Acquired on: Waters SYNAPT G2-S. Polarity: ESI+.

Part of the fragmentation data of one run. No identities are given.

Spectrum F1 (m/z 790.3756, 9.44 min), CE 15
|ProductMz|Intensity|
|:---|:---|
|110.0696|100|
|115.0857|59|
|120.0821|46|
|126.0583|54|
|129.1018|92|
|157.0979|53|
|235.1198|62|
|547.4875|58|
|600.6569|44|
|608.3213|45|
|618.0464|62|
|683.3421|63|
|706.8560|47|
|728.6152|49|
|744.3557|52|
|744.9991|48|
|747.2317|51|
|750.2871|46|
|756.1609|47|
|756.7205|72|
|769.0591|44|
|771.3630|67|
|772.5523|94|
|772.6041|78|
|774.9933|93|
|779.6125|66|
|779.8972|50|
|781.0948|55|
|781.3486|48|
|782.1832|84|
|782.5502|47|
|784.2972|65|
|784.9688|45|
|787.6500|57|
|788.4039|95|
|788.5845|63|

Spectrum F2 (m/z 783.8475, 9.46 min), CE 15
|ProductMz|Intensity|
|:---|:---|
|120.0813|9|
|129.1025|36|
|136.0621|11|
|136.0753|9|
|226.1169|16|
|409.2001|7|
|415.1604|11|
|544.2062|10|
|640.4095|11|
|647.3475|8|
|652.9946|6|
|661.8211|12|
|674.8611|8|
|685.1969|6|
|695.1151|9|
|696.2831|8|
|704.3292|7|
|708.8251|10|
|712.0189|6|
|713.6896|8|
|717.8342|6|
|718.8768|8|
|737.6174|6|
|739.9559|9|
|743.8336|10|
|747.4203|6|
|748.0552|7|
|755.2542|10|
|756.1844|6|
|756.6885|6|
|771.5764|8|
|774.3903|8|
|774.8412|11|
|778.0510|6|
|779.5941|13|
|783.8517|100|

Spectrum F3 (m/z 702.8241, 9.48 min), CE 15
|ProductMz|Intensity|
|:---|:---|
|102.0542|100|
|110.0744|40|
|120.0815|72|
|127.0887|44|
|129.0665|58|
|129.1028|86|
|130.0513|36|
|136.0743|42|
|155.0824|48|
|167.0825|39|
|183.1491|43|
|277.0939|34|
|327.6904|31|
|363.1988|43|
|388.0827|31|
|431.1937|31|
|442.2097|31|
|517.2372|50|
|521.2492|43|
|534.7775|43|
|558.3063|30|
|580.2662|58|
|616.0858|40|
|631.5085|68|
|646.6721|39|
|652.3069|33|
|654.3451|34|
|663.6846|60|
|665.3545|53|
|681.8380|58|
|686.3618|36|
|689.3665|31|
|691.0065|35|
|693.8499|36|
|700.7079|54|
|702.8183|35|

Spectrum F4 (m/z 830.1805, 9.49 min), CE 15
|ProductMz|Intensity|
|:---|:---|
|120.0823|21|
|212.1009|17|
|443.2326|18|
|658.8292|16|
|704.7980|19|
|759.9805|19|
|767.6126|21|
|775.8637|26|
|779.9136|16|
|781.8963|17|
|784.3572|17|
|786.0934|25|
|791.3491|20|
|805.8004|23|
|809.4213|25|
|810.0559|16|
|811.6007|24|
|812.8011|21|
|812.8997|22|
|815.0198|19|
|820.3830|37|
|823.9141|25|
|823.9362|100|
|824.4268|28|
|824.4476|46|
|824.8839|24|
|824.9266|27|
|824.9449|18|
|825.4246|25|
|825.4458|21|
|826.4178|23|
|827.4645|24|

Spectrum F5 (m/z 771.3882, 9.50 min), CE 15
|ProductMz|Intensity|
|:---|:---|
|110.0707|100|
|120.0795|71|
|129.1036|61|
|141.1034|78|
|185.0922|66|
|212.1062|44|
|226.1178|80|
|345.1836|76|
|627.7465|55|
|628.8028|70|
|635.3482|54|
|645.1415|50|
|648.7810|60|
|664.3067|51|
|664.7595|46|
|667.2607|100|
|689.8088|45|
|700.3141|65|
|701.3458|77|
|703.3840|48|
|704.1913|47|
|704.3889|59|
|706.2277|48|
|711.6379|51|
|715.1111|68|
|716.8231|48|
|731.9955|47|
|737.8970|49|
|738.5464|53|
|745.3705|52|
|749.3994|46|
|754.3233|87|
|761.2559|49|
|761.6479|56|
|767.4262|51|
|771.3976|51|

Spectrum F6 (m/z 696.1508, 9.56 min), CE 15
|ProductMz|Intensity|
|:---|:---|
|102.0554|59|
|110.0727|71|
|115.0870|79|
|119.0505|42|
|120.0806|88|
|126.0558|74|
|129.1041|75|
|136.0777|81|
|183.1531|40|
|235.1128|41|
|240.1303|43|
|583.3256|43|
|608.8940|58|
|621.2980|41|
|627.7183|55|
|628.3001|86|
|628.4996|68|
|630.5650|40|
|631.6832|46|
|631.7106|89|
|631.9090|75|
|636.0099|44|
|638.3428|43|
|640.4641|42|
|657.5241|43|
|668.6549|56|
|672.3305|52|
|673.5250|43|
|673.7521|43|
|684.5452|43|
|685.3512|65|
|689.3347|43|
|691.3130|45|
|692.5547|71|
|693.9362|41|
|696.1469|100|

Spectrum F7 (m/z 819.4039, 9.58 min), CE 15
|ProductMz|Intensity|
|:---|:---|
|110.0717|27|
|120.0819|33|
|129.1022|43|
|130.0498|15|
|226.1552|15|
|245.1239|14|
|424.2257|19|
|676.3375|16|
|713.9429|13|
|719.3391|17|
|723.4018|17|
|728.6877|18|
|765.3795|14|
|767.1318|16|
|777.2161|15|
|781.1921|15|
|785.3895|16|
|785.6294|14|
|792.5187|19|
|796.7787|14|
|798.0634|15|
|801.7914|26|
|804.2789|19|
|804.3970|14|
|813.3809|15|
|815.8354|17|
|815.9683|25|
|816.0334|25|
|816.6484|31|
|817.7986|14|
|819.4050|100|

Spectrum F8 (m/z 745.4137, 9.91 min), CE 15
|ProductMz|Intensity|
|:---|:---|
|110.0716|1|
|129.1023|1|
|745.4152|100|

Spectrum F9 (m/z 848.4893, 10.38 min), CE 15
|ProductMz|Intensity|
|:---|:---|
|110.0723|66|
|120.0787|40|
|120.0832|35|
|129.1017|51|
|136.0751|30|
|167.0798|38|
|212.1045|40|
|240.1351|41|
|298.1467|33|
|462.2641|29|
|646.8472|39|
|718.6547|36|
|761.7299|60|
|761.8871|32|
|762.0672|35|
|762.3925|46|
|764.9034|41|
|764.9192|63|
|765.0770|89|
|765.0897|91|
|765.2507|66|
|765.4144|100|
|765.7658|30|
|765.8317|40|
|765.9607|30|
|767.6128|44|
|775.5659|29|
|791.3796|34|
|800.5058|32|
|826.9871|30|
|829.5892|49|
|831.7950|37|
|832.1819|34|
|838.0935|38|
|841.3515|32|
|843.3215|33|

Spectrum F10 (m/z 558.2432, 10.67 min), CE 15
|ProductMz|Intensity|
|:---|:---|
|152.9580|1|
|518.2228|1|
|528.0670|1|
|540.2316|5|
|541.2308|1|
|541.2406|2|
|542.2371|1|
|542.2529|1|
|558.2449|100|

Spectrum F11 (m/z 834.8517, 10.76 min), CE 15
|ProductMz|Intensity|
|:---|:---|
|110.0716|66|
|120.0812|79|
|129.1022|68|
|136.0756|100|
|159.0906|28|
|181.0599|15|
|183.1141|18|
|183.1490|17|
|187.1467|37|
|199.1073|16|
|201.1251|20|
|226.1189|29|
|231.1214|20|
|488.9565|16|
|564.1721|18|
|646.7142|16|
|689.5738|16|
|726.1355|17|
|750.4526|25|
|757.5064|16|
|762.7043|17|
|765.1012|20|
|770.3818|24|
|771.0377|18|
|778.6887|15|
|780.6718|24|
|790.3856|18|
|810.8546|22|
|816.3060|29|
|823.0553|15|
|824.8321|23|
|826.5592|15|
|830.2899|30|
|831.1049|25|
|832.2474|20|
|832.2796|21|

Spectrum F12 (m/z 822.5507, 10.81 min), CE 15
|ProductMz|Intensity|
|:---|:---|
|105.0707|36|
|110.0714|42|
|116.0157|30|
|136.0746|30|
|157.0996|24|
|162.0214|47|
|179.0492|99|
|180.0447|27|
|308.0926|100|
|441.7209|35|
|452.5128|32|
|494.2440|24|
|500.2009|25|
|502.2675|26|
|503.7956|27|
|518.1807|35|
|522.0975|26|
|545.0906|30|
|554.2426|27|
|555.2477|25|
|575.5397|37|
|614.3522|25|
|666.8773|27|
|698.9039|46|
|708.5519|36|
|735.1450|36|
|737.8234|32|
|745.8833|39|
|763.6011|65|
|764.0870|33|
|785.0376|39|
|786.8348|30|
|792.1893|24|
|796.4010|39|
|804.3562|24|
|819.1708|26|

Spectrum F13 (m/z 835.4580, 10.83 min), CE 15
|ProductMz|Intensity|
|:---|:---|
|110.0693|57|
|114.0914|46|
|116.0514|53|
|173.1315|43|
|201.1267|42|
|209.1280|55|
|214.1568|61|
|233.1334|53|
|237.1630|51|
|280.1730|57|
|326.1519|43|
|337.2501|56|
|354.2213|58|
|368.0957|43|
|552.2671|41|
|554.2706|47|
|576.9040|53|
|605.3289|63|
|625.3124|71|
|635.3393|100|
|656.3748|75|
|660.1806|60|
|662.2067|58|
|672.3496|51|
|685.8461|42|
|738.4120|76|
|763.0364|88|
|810.4129|49|
|810.9476|50|
|811.1918|45|
|812.3843|97|
|812.8421|43|
|814.3727|42|
|816.4551|57|
|824.9161|42|
|832.3744|52|

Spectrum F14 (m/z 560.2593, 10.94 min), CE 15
|ProductMz|Intensity|
|:---|:---|
|226.0845|1|
|542.2482|4|
|543.2534|1|
|560.2599|100|

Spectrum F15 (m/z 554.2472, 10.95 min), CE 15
|ProductMz|Intensity|
|:---|:---|
|223.1614|2|
|227.8399|3|
|246.0068|2|
|248.0257|3|
|411.2289|3|
|429.2278|1|
|429.2404|4|
|430.2477|1|
|446.1714|2|
|446.9893|2|
|482.2032|5|
|500.2130|53|
|501.2172|13|
|502.2086|4|
|503.2165|2|
|518.2227|28|
|519.2267|8|
|520.2266|2|
|536.2340|43|
|537.2252|3|
|537.2379|14|
|538.2383|5|
|554.2436|100|

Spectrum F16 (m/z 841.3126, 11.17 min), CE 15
|ProductMz|Intensity|
|:---|:---|
|110.0703|24|
|110.0745|32|
|120.0799|48|
|129.1034|100|
|136.0760|79|
|159.0912|41|
|207.1128|24|
|240.1326|24|
|651.2448|24|
|676.5810|57|
|702.8911|29|
|722.7947|24|
|745.0118|37|
|757.2150|31|
|765.7015|29|
|770.4066|25|
|778.0553|39|
|785.9660|25|
|786.6348|32|
|787.0448|26|
|787.5753|35|
|789.9667|27|
|790.4324|32|
|795.4041|42|
|799.4415|27|
|800.9594|29|
|803.8320|33|
|814.0802|26|
|814.4483|27|
|815.2185|39|
|818.5762|29|
|818.9953|25|
|820.9854|37|
|825.7017|24|
|828.4403|24|
|839.5861|30|

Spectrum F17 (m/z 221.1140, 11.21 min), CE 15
|ProductMz|Intensity|
|:---|:---|
|100.9402|55|
|103.0658|24|
|104.9837|28|
|108.0908|98|
|108.8903|15|
|108.9076|31|
|114.8983|60|
|115.8618|33|
|128.0169|18|
|131.8403|38|
|133.1277|15|
|134.0813|100|
|135.1118|16|
|135.1550|17|
|140.1190|36|
|147.1090|19|
|149.0830|15|
|153.0107|19|
|154.9567|34|
|157.1297|72|
|157.1458|15|
|161.0550|17|
|165.0694|17|
|167.1668|14|
|173.0958|38|
|173.8965|16|
|177.8324|14|
|179.1727|20|
|181.7975|15|
|183.9822|35|
|184.1029|15|
|188.1263|14|
|191.1312|16|
|191.9110|14|
|208.1006|16|
|209.2250|16|

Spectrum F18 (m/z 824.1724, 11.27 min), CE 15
|ProductMz|Intensity|
|:---|:---|
|102.0535|33|
|110.0707|58|
|120.0803|80|
|129.1034|93|
|136.0759|93|
|159.0908|54|
|167.0858|34|
|184.0732|52|
|568.5000|36|
|625.8276|39|
|654.6862|37|
|669.0706|51|
|672.5088|34|
|685.7585|32|
|696.2608|36|
|702.5469|32|
|715.5643|51|
|736.2491|37|
|736.4007|42|
|753.1440|33|
|754.0239|36|
|763.0366|57|
|763.9913|42|
|768.8300|33|
|772.3804|45|
|780.8961|35|
|783.3573|36|
|787.4237|100|
|789.5394|46|
|800.0854|38|
|803.6861|78|
|809.5970|34|
|809.7928|60|
|810.0795|41|
|815.9889|32|
|822.5796|59|

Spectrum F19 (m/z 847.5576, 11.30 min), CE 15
|ProductMz|Intensity|
|:---|:---|
|110.0717|66|
|120.0833|42|
|129.1026|64|
|136.0760|100|
|183.1488|38|
|209.1401|53|
|215.1396|34|
|661.4540|59|
|738.9061|42|
|749.5316|37|
|754.3580|49|
|754.4749|35|
|755.7373|40|
|762.7290|43|
|765.3770|51|
|777.4244|38|
|783.4399|42|
|786.8027|34|
|788.3957|56|
|794.3808|37|
|794.6201|87|
|795.4097|41|
|808.8109|34|
|809.4333|38|
|811.4531|43|
|814.3797|36|
|819.2839|36|
|821.5359|43|
|822.6959|44|
|825.1535|37|
|832.3811|51|
|832.5964|34|
|835.2876|50|
|837.2675|36|
|840.8870|34|
|841.3762|44|

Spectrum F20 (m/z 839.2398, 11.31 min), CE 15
|ProductMz|Intensity|
|:---|:---|
|101.0711|29|
|110.0710|58|
|120.0805|100|
|129.1028|63|
|136.0731|36|
|159.0893|34|
|159.0956|37|
|213.0859|30|
|226.1167|28|
|396.1937|38|
|593.3396|50|
|599.6381|66|
|716.7206|34|
|719.4091|61|
|722.2667|32|
|737.2314|30|
|737.7382|47|
|741.5984|30|
|745.6462|60|
|763.5335|35|
|763.7675|37|
|781.6528|52|
|787.6196|29|
|792.7686|32|
|803.1236|33|
|807.2951|41|
|807.4657|55|
|809.9683|34|
|812.9868|39|
|813.4132|36|
|813.6018|33|
|817.1971|61|
|826.9000|33|
|827.5563|53|
|828.6044|41|
|836.9321|33|

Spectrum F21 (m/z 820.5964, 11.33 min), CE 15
|ProductMz|Intensity|
|:---|:---|
|110.0720|77|
|115.0507|50|
|120.0808|96|
|129.1022|89|
|136.0771|57|
|159.0916|62|
|203.1283|46|
|231.0470|52|
|275.1248|67|
|361.6824|49|
|513.5883|44|
|537.2421|58|
|544.2694|59|
|545.2731|72|
|564.3027|45|
|597.3079|42|
|622.8452|64|
|624.8190|47|
|632.1576|48|
|672.5020|43|
|674.4954|46|
|680.2208|46|
|694.9928|43|
|719.9832|71|
|743.4945|45|
|751.7256|49|
|752.1739|58|
|768.2894|73|
|774.1507|46|
|774.7332|55|
|789.6526|57|
|798.1367|45|
|798.1817|100|
|806.5338|88|
|810.2693|53|
|817.3011|46|

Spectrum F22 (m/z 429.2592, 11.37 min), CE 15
|ProductMz|Intensity|
|:---|:---|
|105.0700|13|
|107.0865|6|
|109.1026|6|
|119.0855|16|
|131.0851|19|
|141.0715|7|
|143.0847|10|
|145.1008|12|
|147.1149|13|
|155.0866|14|
|157.1029|13|
|159.1201|15|
|161.1342|9|
|169.1021|17|
|170.1148|6|
|173.0962|6|
|183.1181|18|
|192.0926|7|
|197.1344|9|
|199.1437|8|
|200.1520|6|
|204.0706|6|
|207.1178|6|
|209.1295|6|
|211.1468|10|
|213.1604|15|
|225.1668|6|
|226.1671|7|
|253.1941|12|
|254.1987|9|
|271.2005|13|
|289.2165|7|
|299.0856|11|
|411.2885|8|
|413.3089|7|
|429.2581|100|

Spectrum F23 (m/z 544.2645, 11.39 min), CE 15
|ProductMz|Intensity|
|:---|:---|
|331.2590|1|
|526.2524|2|
|544.2653|100|

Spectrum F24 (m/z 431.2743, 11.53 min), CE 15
|ProductMz|Intensity|
|:---|:---|
|431.2751|100|

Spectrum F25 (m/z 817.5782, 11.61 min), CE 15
|ProductMz|Intensity|
|:---|:---|
|110.0706|100|
|124.9977|31|
|129.1027|90|
|136.0604|30|
|136.0773|42|
|184.0728|69|
|186.0892|30|
|223.1526|40|
|231.0936|33|
|232.1109|30|
|251.1026|31|
|417.1889|58|
|419.2209|50|
|540.2682|31|
|626.2534|32|
|632.7350|33|
|635.4437|35|
|678.7452|37|
|681.3205|30|
|688.7295|34|
|715.8630|30|
|737.4819|30|
|741.8047|33|
|745.0036|71|
|745.9222|33|
|753.3629|51|
|759.4173|45|
|759.4469|49|
|760.4125|52|
|761.4360|30|
|766.5864|45|
|773.7593|69|
|788.8740|47|
|802.2260|35|
|803.4313|58|
|807.3947|48|

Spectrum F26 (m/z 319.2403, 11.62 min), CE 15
|ProductMz|Intensity|
|:---|:---|
|105.0735|54|
|106.0734|38|
|107.0848|100|
|116.0628|34|
|124.0777|44|
|128.0678|53|
|135.0816|71|
|137.1317|42|
|141.1287|45|
|145.1066|38|
|147.1171|47|
|154.0766|38|
|155.0857|48|
|157.1046|42|
|159.0783|78|
|160.1218|59|
|165.1190|44|
|169.1002|40|
|171.1228|40|
|175.0742|36|
|181.0436|38|
|182.1112|91|
|190.0911|36|
|196.1212|80|
|197.1232|35|
|205.0785|36|
|209.1296|59|
|210.1378|88|
|213.1719|71|
|231.1322|37|
|242.1986|34|
|243.2084|38|
|245.0246|51|
|276.2668|52|
|279.2176|47|
|280.2179|38|

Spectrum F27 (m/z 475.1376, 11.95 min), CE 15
|ProductMz|Intensity|
|:---|:---|
|107.0846|2|
|117.0694|2|
|119.0857|3|
|120.0798|2|
|124.0104|2|
|131.0860|3|
|136.0624|2|
|139.1160|2|
|141.0733|2|
|143.0885|4|
|147.1170|2|
|157.1027|4|
|159.1183|2|
|165.0459|2|
|173.1139|2|
|184.0710|2|
|185.1327|2|
|199.1470|3|
|208.0654|2|
|208.0980|2|
|209.1309|6|
|210.1417|4|
|233.0861|2|
|239.1823|3|
|264.0701|2|
|273.1714|2|
|279.1745|2|
|280.2102|2|
|315.1270|2|
|335.2300|2|
|389.1575|2|
|410.2649|2|
|427.2261|2|
|432.1966|2|
|435.2637|2|
|475.1378|100|

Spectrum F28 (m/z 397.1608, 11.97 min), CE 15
|ProductMz|Intensity|
|:---|:---|
|105.0701|100|
|119.0860|83|
|121.0135|60|
|121.0677|40|
|129.0700|44|
|131.0862|53|
|133.1025|44|
|137.0062|87|
|142.0786|44|
|143.0874|45|
|145.1017|65|
|147.1173|54|
|157.1018|50|
|161.1334|43|
|167.0838|46|
|169.0928|58|
|173.1334|47|
|175.0170|70|
|179.0329|54|
|179.0373|75|
|180.0374|74|
|185.1351|75|
|187.1476|73|
|195.0293|98|
|195.1151|40|
|197.1343|58|
|199.1468|53|
|207.1157|66|
|209.1318|60|
|213.0422|40|
|237.0790|40|
|256.1268|49|
|319.1902|46|
|343.7081|52|
|381.2958|40|
|397.1660|78|

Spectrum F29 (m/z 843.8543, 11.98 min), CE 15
|ProductMz|Intensity|
|:---|:---|
|120.0835|71|
|183.1526|52|
|184.0711|82|
|217.1358|58|
|268.2347|43|
|301.1244|51|
|409.1746|60|
|411.7188|52|
|447.1758|46|
|460.3430|39|
|514.2758|41|
|522.8021|57|
|559.2672|43|
|612.9338|48|
|638.3187|100|
|682.8258|39|
|721.0319|40|
|728.7119|44|
|728.9185|39|
|737.4461|60|
|755.4687|46|
|777.9301|53|
|778.5265|72|
|785.4333|90|
|785.4482|72|
|785.4597|64|
|786.4387|94|
|787.4681|43|
|807.3487|50|
|812.2291|42|
|825.4504|76|
|837.7108|83|
|837.8391|46|
|838.3691|42|
|840.4246|77|
|841.4578|50|

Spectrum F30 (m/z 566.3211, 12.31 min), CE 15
|ProductMz|Intensity|
|:---|:---|
|104.1072|31|
|125.0008|11|
|166.0656|5|
|184.0737|100|
|185.0742|2|
|207.9944|3|
|208.0022|2|
|462.2032|2|
|505.2277|2|
|505.2386|3|
|506.2353|19|
|507.2355|13|
|508.2531|2|
|509.1999|2|
|548.3067|5|
|548.3220|2|
|549.3037|3|
|566.3174|18|

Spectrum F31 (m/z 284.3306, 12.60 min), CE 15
|ProductMz|Intensity|
|:---|:---|
|124.9995|1|
|128.0617|1|
|141.0707|1|
|151.9091|1|
|157.0999|1|
|184.0727|1|
|270.2749|1|
|284.3306|100|

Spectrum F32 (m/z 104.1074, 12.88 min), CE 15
|ProductMz|Intensity|
|:---|:---|
|104.1050|100|

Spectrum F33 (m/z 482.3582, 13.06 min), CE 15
|ProductMz|Intensity|
|:---|:---|
|104.1073|100|
|105.1109|6|
|125.0001|33|
|166.0629|12|
|184.0729|61|
|185.0744|3|
|482.3572|65|

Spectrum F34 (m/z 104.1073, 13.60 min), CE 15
|ProductMz|Intensity|
|:---|:---|
|103.0547|100|

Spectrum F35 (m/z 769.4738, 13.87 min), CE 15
|ProductMz|Intensity|
|:---|:---|
|146.9810|7|
|184.0735|38|
|623.4976|9|
|623.5096|4|
|624.4999|5|
|627.5360|4|
|628.5390|4|
|629.4387|2|
|645.4820|100|
|646.4854|47|
|647.4926|10|
|769.4724|54|

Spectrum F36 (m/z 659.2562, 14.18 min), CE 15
|ProductMz|Intensity|
|:---|:---|
|105.0717|1|
|178.7976|1|
|184.0731|6|
|203.1854|1|
|269.2387|2|
|298.9919|2|
|307.2692|1|
|327.0729|7|
|341.3088|1|
|361.2730|1|
|383.1346|2|
|383.1432|6|
|401.2606|1|
|439.1963|5|
|439.2079|6|
|463.2159|2|
|471.8956|1|
|480.1962|1|
|485.1907|2|
|485.2104|1|
|495.2629|13|
|496.2688|1|
|496.8284|1|
|497.2018|2|
|497.3924|1|
|503.8303|1|
|514.0052|2|
|521.4087|1|
|551.3262|16|
|554.8334|2|
|599.3014|2|
|607.3816|3|
|607.3937|4|
|641.2358|3|
|641.2657|2|
|659.2563|100|

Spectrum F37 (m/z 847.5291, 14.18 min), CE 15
|ProductMz|Intensity|
|:---|:---|
|146.9848|7|
|184.0723|63|
|281.0508|13|
|283.2618|68|
|284.2646|18|
|311.2324|6|
|355.0681|18|
|356.0690|7|
|385.2673|6|
|385.2771|7|
|575.4962|7|
|590.4814|9|
|595.4752|7|
|597.4799|9|
|597.4913|10|
|663.4575|9|
|665.4891|8|
|666.4912|8|
|667.4326|6|
|667.4487|16|
|721.4740|17|
|722.4731|8|
|779.5383|9|
|780.5488|54|
|781.5416|13|
|782.5593|8|
|786.4492|27|
|787.4518|100|
|788.4539|57|
|789.4764|89|
|790.4840|43|
|791.4761|11|
|791.4967|7|
|845.5162|10|
|845.5343|12|
|847.5296|86|

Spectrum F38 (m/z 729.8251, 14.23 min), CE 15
|ProductMz|Intensity|
|:---|:---|
|124.9999|7|
|184.0732|100|
|185.0744|2|
|485.1991|6|
|545.3725|2|

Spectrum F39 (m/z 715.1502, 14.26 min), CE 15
|ProductMz|Intensity|
|:---|:---|
|109.0980|3|
|121.1007|5|
|125.0003|16|
|129.0535|4|
|146.0928|3|
|164.1095|3|
|175.1510|3|
|184.0733|100|
|185.0843|3|
|192.9783|13|
|193.0125|5|
|210.9913|8|
|275.1653|3|
|302.2142|4|
|308.2930|4|
|313.2714|11|
|313.2823|7|
|441.3188|10|
|442.3207|7|
|533.3580|11|
|534.3728|3|
|551.4972|24|
|551.5120|9|
|552.4995|6|
|552.5118|7|
|566.8224|3|
|575.4910|5|
|575.5054|7|
|577.5066|8|
|577.5182|4|
|585.4755|3|
|657.3548|21|
|658.3514|5|
|658.3638|5|
|672.5248|5|
|699.2725|4|

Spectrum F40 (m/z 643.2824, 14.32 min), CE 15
|ProductMz|Intensity|
|:---|:---|
|105.0698|2|
|117.0708|2|
|119.0873|2|
|145.1014|1|
|176.9926|7|
|184.0741|3|
|203.0531|5|
|265.0077|14|
|283.0179|42|
|284.0210|3|
|357.0546|3|
|361.2644|1|
|361.2732|3|
|362.2742|1|
|383.2480|1|
|401.2660|11|
|402.2672|3|
|463.2198|50|
|464.2239|15|
|465.2257|3|
|481.2299|10|
|482.2260|1|
|482.2408|2|
|625.2733|5|
|626.2690|1|
|643.2816|100|
